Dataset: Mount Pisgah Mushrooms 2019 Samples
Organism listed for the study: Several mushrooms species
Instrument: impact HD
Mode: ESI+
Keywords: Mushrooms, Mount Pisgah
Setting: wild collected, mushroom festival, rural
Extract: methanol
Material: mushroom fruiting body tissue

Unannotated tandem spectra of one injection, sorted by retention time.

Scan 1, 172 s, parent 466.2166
70.0330   112
75.9913   151
81.0396   108
84.0149   160
84.0512   135
86.0676   165
110.0447   172
115.9900   169
116.0448   122
120.0559   220
123.0917   120
129.0782   176
130.0256   482
131.0237   201
139.0885   664
141.1049   527
142.0101   104
143.9887   106
144.0797   96
145.0382   145
162.0003   829
171.0625   182
177.0123   1000
179.0288   716
183.1304   134
184.0531   388
199.0939   102
216.1246   218
231.0266   246
233.0430   224
243.1190   100
289.1466   97
301.1471   141
302.1320   100
308.0796   99
319.1605   171

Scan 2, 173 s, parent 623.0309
129.0780   38
289.9297   52
331.9437   82
351.9521   69
353.9484   45
393.9622   173
413.9713   111
415.9664   88
455.9823   139
457.9785   45
475.9900   164
477.9846   305
540.0043   859
541.0082   80
558.0142   302
623.0308   1000

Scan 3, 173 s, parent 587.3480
70.0337   100
84.0517   129
86.0676   175
104.0789   92
110.0432   83
116.0443   142
120.0568   77
129.0775   252
130.0277   60
136.0529   80
143.0949   52
158.0950   66
171.0921   50
173.1079   57
183.1306   66
184.0539   291
197.1104   54
200.1209   52
201.1039   113
211.1268   52
215.1201   62
225.1066   174
226.1383   55
229.1024   130
229.1399   75
243.1183   73
245.0965   66
253.1532   218
328.1886   104
342.1954   62
371.2231   60
399.2319   57
470.2915   61
585.2589   65
585.2911   70
587.3494   1000

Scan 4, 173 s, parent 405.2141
84.0132   112
84.0513   303
86.0667   302
102.0281   130
110.0441   174
116.0451   133
117.0290   1000
118.0332   126
120.0554   485
128.0458   771
129.0778   224
130.0634   194
136.0511   202
143.0961   110
144.0778   127
156.0558   175
158.0949   124
159.0679   141
166.0644   232
175.1012   109
183.1294   102
186.0724   111
197.1055   109
201.1056   171
209.0816   119
215.1198   180
230.1167   209
231.0958   152
232.1549   312
234.1016   134
244.1022   395
246.1178   460
250.1674   364
255.1235   105
330.1390   137
403.2089   104

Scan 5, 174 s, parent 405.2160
84.0508   76
84.9989   86
86.0676   55
99.0165   58
110.0443   59
117.0287   1000
118.0321   69
120.0557   122
129.0773   53
130.0620   117
144.0808   44
158.0940   56
201.1060   58
206.1360   49
228.1083   44
232.1539   188
233.1598   45
246.1190   365
250.1651   380
251.1696   66
330.1377   76

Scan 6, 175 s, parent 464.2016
75.9909   72
84.0146   82
84.0516   48
86.0665   63
95.0573   56
110.0447   53
114.9951   70
115.9905   85
116.0457   47
120.0552   62
129.0421   56
129.0769   85
130.0254   192
139.0883   1000
140.0909   125
143.9873   94
156.0514   45
162.0010   480
171.0634   528
172.0671   67
177.0132   107
179.0286   529
188.0920   52
189.0760   60
197.1086   48
201.1065   44
214.1085   125
215.0924   88
231.0280   175
233.0423   225
308.0785   122
317.1426   470
318.1447   57
319.1415   51
389.1669   100
462.2053   61

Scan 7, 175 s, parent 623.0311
129.0785   39
139.0880   40
208.0444   42
289.9295   43
331.9430   86
351.9528   61
353.9461   49
393.9633   180
413.9709   83
415.9671   80
455.9826   151
457.9785   37
475.9890   158
477.9848   305
478.9842   42
540.0040   817
541.0045   75
558.0157   240
623.0321   1000

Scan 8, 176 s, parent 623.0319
289.9305   39
331.9446   71
351.9510   45
393.9646   140
413.9699   79
415.9673   119
455.9825   141
457.9779   40
475.9908   155
477.9857   284
540.0048   788
541.0061   86
558.0146   261
623.0316   1000

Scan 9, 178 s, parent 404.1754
70.0322   208
72.0509   179
84.0523   348
86.0676   310
95.0327   615
110.0459   299
112.0581   187
116.0447   273
120.0554   569
129.0777   651
130.0407   248
130.0618   371
136.0535   383
137.0721   221
144.0789   514
156.0581   235
158.0948   501
184.0505   301
192.0838   243
200.1099   339
214.0947   193
220.1187   188
234.0967   240
242.1079   198
246.1191   489
252.1913   213
274.0722   180
296.1638   495
314.1755   1000
315.1820   317
330.1713   237
332.1873   618
342.1717   260
358.1644   392
386.1608   427
404.1745   530

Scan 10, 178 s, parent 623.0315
289.9308   47
331.9429   87
351.9508   46
393.9626   190
413.9709   96
415.9670   104
455.9828   164
457.9784   57
475.9906   169
477.9850   326
540.0036   864
541.0092   92
558.0139   271
623.0310   1000

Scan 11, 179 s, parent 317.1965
70.0335   43
84.0514   77
86.0675   69
98.0684   223
102.0276   116
110.0451   101
116.0443   60
117.0312   43
120.0550   60
132.0564   72
158.0954   1000
159.0999   41
184.1148   43
212.1454   56
252.1813   143
270.1935   159

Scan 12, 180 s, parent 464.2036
70.0342   145
84.0509   254
86.0659   469
104.0796   369
116.0445   198
120.0539   298
128.0470   108
129.0770   168
130.0406   152
136.0526   169
139.0892   124
144.0767   175
156.0535   220
157.0871   103
158.0950   184
171.0931   139
179.0274   100
181.0789   103
183.0934   108
183.1292   106
184.0538   1000
201.1032   129
215.0666   102
215.1189   117
216.0816   97
237.1065   95
240.1159   97
249.1460   169
263.1269   181
276.1300   119
290.0922   152
354.1620   109
409.1726   98
448.2066   110
461.2282   204
462.2231   305

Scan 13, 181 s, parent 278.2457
70.0342   90
72.0496   71
82.0360   51
93.0427   52
94.0371   188
96.0539   67
105.0441   40
107.0476   49
108.0540   443
110.0431   54
110.0695   238
120.0557   170
121.0589   45
122.0714   198
125.0703   46
133.0631   87
134.0736   42
152.1214   252
164.1221   955
165.1253   107
166.1379   904
167.1405   75
190.1402   1000
191.1431   67
192.1565   222
193.1595   59
209.1831   493
210.1894   52
227.1092   82
245.1246   54

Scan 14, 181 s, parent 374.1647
70.0332   163
84.0512   91
110.0446   86
116.0452   82
118.0377   55
120.0550   472
124.9751   189
129.0786   56
130.0416   59
132.0203   59
144.0577   92
146.0377   121
158.0386   84
170.0399   67
171.0698   70
172.0554   125
174.0341   105
176.1224   190
183.1290   76
187.0673   262
197.0526   395
199.0672   212
202.1409   786
203.1442   133
213.0869   73
215.0636   349
220.1526   1000
221.1555   186
229.1376   214
243.0614   141
259.0941   55
261.0725   441
262.0762   102
263.1242   95
300.1274   167
374.1665   64

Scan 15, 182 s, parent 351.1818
84.0525   47
98.0691   118
102.0285   75
110.0453   84
116.0436   97
120.0563   105
129.0786   54
130.0410   57
132.0558   84
136.0481   47
137.0227   83
144.0590   67
146.0367   58
152.0480   40
153.0190   472
158.0712   41
158.0956   1000
159.0698   109
159.1006   55
184.0545   74
197.0644   41
208.1153   76
258.1049   44
290.1327   40
314.1378   46
321.1711   91
333.1443   134

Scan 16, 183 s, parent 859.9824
86.0669   208
104.0799   122
184.0544   153
187.0891   98
211.1267   150
213.0688   112
213.1073   101
245.1001   105
293.1027   98
342.2257   116
358.1149   816
359.1184   114
429.1887   112
457.1908   1000
458.1928   327
459.1907   96
481.2381   124
482.2927   137
517.8059   271
542.3237   96
557.3266   235
570.2764   308
575.3417   496
575.8430   530
576.3466   172
743.4046   198
802.9557   180
807.4282   131
829.3380   101
843.4338   121
857.4021   220
857.4861   139
858.3736   224
858.4137   221
858.4678   380
859.9793   408

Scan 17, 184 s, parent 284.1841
83.0191   109
206.1350   158
224.1479   1000
225.1337   114
225.1485   119
284.1839   142

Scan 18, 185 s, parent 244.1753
70.0335   58
86.0683   93
95.0582   62
96.0534   47
103.0257   48
108.0546   62
118.0405   46
130.0397   163
130.0988   298
131.1012   43
142.1016   55
145.0525   233
157.0427   51
170.0504   316
170.1704   52
172.0664   1000
173.0691   157
178.1388   48
180.1554   218
187.0564   62
198.0481   990
198.1668   805
199.0489   142
199.1712   94
200.0631   153
216.0594   593
217.0640   88

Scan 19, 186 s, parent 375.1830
83.0561   74
86.0663   40
97.0732   320
107.0593   66
125.0712   707
126.0741   46
135.0570   63
143.0834   54
153.0686   59
158.0390   102
170.0396   127
171.0811   1000
172.0853   76
187.0676   325
188.0712   47
189.0933   722
190.0954   57
197.0529   84
201.1042   104
215.0646   213
261.0724   198
329.1760   58
375.1822   43

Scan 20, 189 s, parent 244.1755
79.0244   42
86.0672   78
95.0565   97
110.0448   51
114.1000   59
117.0447   44
124.0867   68
128.1194   45
129.0447   41
138.1057   46
142.0993   402
145.0786   44
156.1161   239
170.1709   57
173.0778   54
180.1555   67
187.0573   53
198.1667   1000
199.1705   81

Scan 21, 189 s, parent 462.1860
70.0330   198
84.0519   149
110.0434   181
116.0443   143
120.0561   138
129.0788   139
130.0252   395
131.0224   105
143.9876   110
144.0584   185
145.0372   126
156.0562   224
162.0002   483
177.0128   1000
179.0288   175
184.0536   141
230.1053   191
231.0274   196
233.0433   117
253.0473   109
271.0613   131
284.1497   121
286.1660   256
289.0921   129
289.1293   110
292.2142   123
315.0840   157
325.0712   218
333.1390   110
343.0806   203
366.2588   109
387.1471   103
429.1553   101
443.2125   186
444.1318   116
460.2301   226

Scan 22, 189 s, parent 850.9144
86.0668   112
116.0443   96
120.0576   114
129.0776   89
156.0512   127
201.1050   89
203.0870   93
212.0831   91
213.1057   96
355.1136   356
356.1184   81
377.1744   1000
378.1741   243
381.1641   99
401.1617   91
426.1938   267
454.1866   458
455.1939   177
464.2104   125
495.2198   112
539.2810   136
567.2778   296
569.2845   104
634.3229   81
662.3165   240
663.3073   158
763.3568   129
794.4067   252
795.4160   106
831.3948   94
833.3842   105
847.3604   84
847.4340   90
848.3680   216
848.4176   278
849.3205   94

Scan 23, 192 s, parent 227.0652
140.0260   148
167.0395   1000
168.0428   114
185.0515   542
186.0542   55

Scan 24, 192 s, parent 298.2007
70.0336   167
224.1488   67
266.1728   1000
267.1754   127
298.2013   455

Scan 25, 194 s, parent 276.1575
68.0178   42
93.0286   53
94.0366   155
95.0322   1000
96.0351   53
138.1042   337
150.1053   614
151.1095   44
162.0810   187
188.1238   78
232.1646   587
233.1683   81

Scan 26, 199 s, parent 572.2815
86.0667   40
109.0747   54
149.1101   69
154.9890   107
173.0007   75
177.1071   49
179.1248   42
184.0538   1000
185.0554   73
195.1188   88
229.1284   218
230.1327   45
259.1922   46
269.1619   291
270.1662   79
277.2029   166
282.1577   42
309.0985   71
349.1328   71
351.2440   237
352.2475   68
369.2545   60
397.2706   51
431.2141   49
436.1692   57
570.3309   79

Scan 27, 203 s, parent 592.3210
104.0800   199
146.9586   64
184.0549   77
407.2331   53
409.2486   312
410.2530   96
531.2296   76
533.2457   1000
534.2512   252
535.2498   44
590.3083   43
592.3203   276

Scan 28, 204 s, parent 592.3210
86.0684   41
104.0796   215
146.9590   46
184.0521   44
407.2349   52
409.2496   274
410.2513   82
531.2302   141
533.2465   1000
534.2510   243
535.2548   62
590.3029   47
592.3221   246

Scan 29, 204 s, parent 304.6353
84.0510   118
86.0686   136
104.0799   175
105.0414   106
107.0594   86
110.0487   94
120.0546   161
132.0570   176
135.0932   91
137.0699   101
162.9219   167
178.0699   123
180.9397   95
182.0754   147
184.0559   598
198.9488   103
212.1734   552
215.0734   93
226.1712   694
228.1581   94
229.0568   144
231.1619   198
240.0818   176
240.1707   1000
254.1677   670
256.1590   273
269.0899   104
285.1828   709
286.1914   187

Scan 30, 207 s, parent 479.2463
137.0718   108
153.0183   1000
154.0210   83
184.0539   49
289.1162   266
290.1203   55
291.1830   76
443.2220   94
461.2329   118
479.2473   86
